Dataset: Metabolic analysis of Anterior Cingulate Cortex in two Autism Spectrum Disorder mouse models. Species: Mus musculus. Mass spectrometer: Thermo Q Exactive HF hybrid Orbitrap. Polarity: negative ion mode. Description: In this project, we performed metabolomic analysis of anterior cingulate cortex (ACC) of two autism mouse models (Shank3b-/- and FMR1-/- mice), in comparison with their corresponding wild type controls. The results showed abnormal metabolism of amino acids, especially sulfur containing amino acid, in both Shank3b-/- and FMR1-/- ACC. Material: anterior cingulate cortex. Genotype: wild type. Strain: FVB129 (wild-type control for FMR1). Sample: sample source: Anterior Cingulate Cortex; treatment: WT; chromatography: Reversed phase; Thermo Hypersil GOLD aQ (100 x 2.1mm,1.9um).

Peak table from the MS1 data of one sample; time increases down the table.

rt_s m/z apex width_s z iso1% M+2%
457 234.909 1.2e5 2 - - -
457 1255.402 7.3e4 6 - - -
457 862.281 1.6e5 6 2 73 -
458 116.951 1.5e5 4 - - -
458 115.943 1.4e5 5 - - -
458 283.350 7.3e4 5 - - -
458 255.307 7.2e4 15 - - -
458 892.291 9.4e4 5 2 76 -
459 113.927 4.1e5 104 - - -
459 236.043 1.6e5 3 - - -
460 234.990 1.0e5 33 - - -
460 116.934 7.9e4 12 - - -
461 236.037 1.6e5 2 - - -
461 115.916 7.0e4 4 - - -
462 235.911 1.9e5 3 - - -
462 115.899 1.4e5 3 - - -
462 183.005 3.5e5 5 1 7 -
463 283.352 7.2e4 13 - - -
464 115.944 1.5e5 4 - - -
464 115.926 7.9e4 7 - - -
464 255.308 7.0e4 16 - - -
464 115.925 7.6e4 9 - - -
466 115.923 1.1e5 4 - - -
466 116.952 1.5e5 8 - - -
466 235.905 1.5e5 5 - - -
466 234.907 8.3e4 8 - - -
467 116.933 7.6e4 5 - - -
468 116.906 1.4e5 2 - - -
469 235.910 2.0e5 7 - - -
469 236.036 1.4e5 3 - - -
469 235.038 9.7e4 6 - - -
470 283.179 7.4e4 3 - - -
471 116.906 1.5e5 6 - - -
471 234.911 1.2e5 3 - - -
471 255.162 7.7e4 8 - - -
472 234.913 1.2e5 8 - - -
472 115.925 9.7e4 5 - - -
473 235.988 1.6e5 37 - - -
474 236.036 1.4e5 2 - - -
474 116.951 1.1e5 2 - - -
474 115.899 1.6e5 6 - - -
475 116.952 1.4e5 3 1 12 -
475 283.351 7.0e4 2 - - -
475 255.307 6.9e4 2 - - -
476 236.036 1.8e5 1 - - -
476 115.942 1.4e5 2 - - -
476 115.925 1.2e5 8 - - -
476 116.933 1.2e5 9 - - -
477 260.000 7.5e4 263 - - -
477 115.899 1.5e5 3 - - -
477 115.916 8.0e4 10 - - -
478 116.907 1.4e5 3 - - -
478 235.044 9.0e4 4 - - -
479 235.042 1.3e5 21 - - -
479 283.351 7.1e4 5 - - -
479 255.307 6.9e4 5 - - -
479 115.944 1.6e5 7 - - -
480 234.908 1.0e5 5 - - -
481 200.130 1.3e5 4 - - -
481 235.912 1.5e5 4 - - -
481 234.915 9.3e4 3 - - -
481 236.037 1.7e5 6 - - -
482 115.943 1.5e5 4 - - -
482 235.039 1.3e5 8 - - -
482 234.989 9.9e4 18 - - -
482 116.933 7.3e4 8 - - -
483 115.925 1.3e5 12 - - -
483 116.906 1.5e5 6 - - -
483 283.179 7.4e4 4 - - -
483 255.160 7.3e4 4 - - -
484 213.186 8.7e4 704 - - -
484 236.043 1.5e5 5 - - -
484 235.045 9.0e4 5 - - -
484 237.978 1.1e5 2 - - -
485 235.908 2.0e5 8 - - -
485 115.898 1.7e5 6 - - -
486 236.040 2.0e5 3 - - -
486 115.916 7.8e4 3 - - -
486 235.905 1.7e5 2 - - -
486 116.951 1.4e5 3 - - -
486 234.908 9.7e4 2 - - -
487 235.911 1.6e5 4 - - -
488 116.952 1.4e5 4 - - -
489 236.043 1.6e5 1 - - -
489 115.899 1.6e5 4 - - -
489 116.907 1.4e5 6 - - -
489 115.916 7.8e4 4 - - -
489 235.045 7.0e4 2 - - -
490 283.349 7.0e4 2 - - -
490 116.933 1.5e5 7 - - -
490 236.036 1.5e5 4 - - -
490 255.159 6.9e4 2 - - -
491 168.103 1.4e5 4 - - -
491 234.988 9.9e4 29 - - -
492 115.944 1.8e5 3 - - -
492 145.087 7.1e4 14 - - -
492 115.916 8.0e4 4 - - -
492 103.040 7.4e4 8 - - -
493 235.908 1.9e5 5 - - -
493 283.182 7.3e4 7 - - -
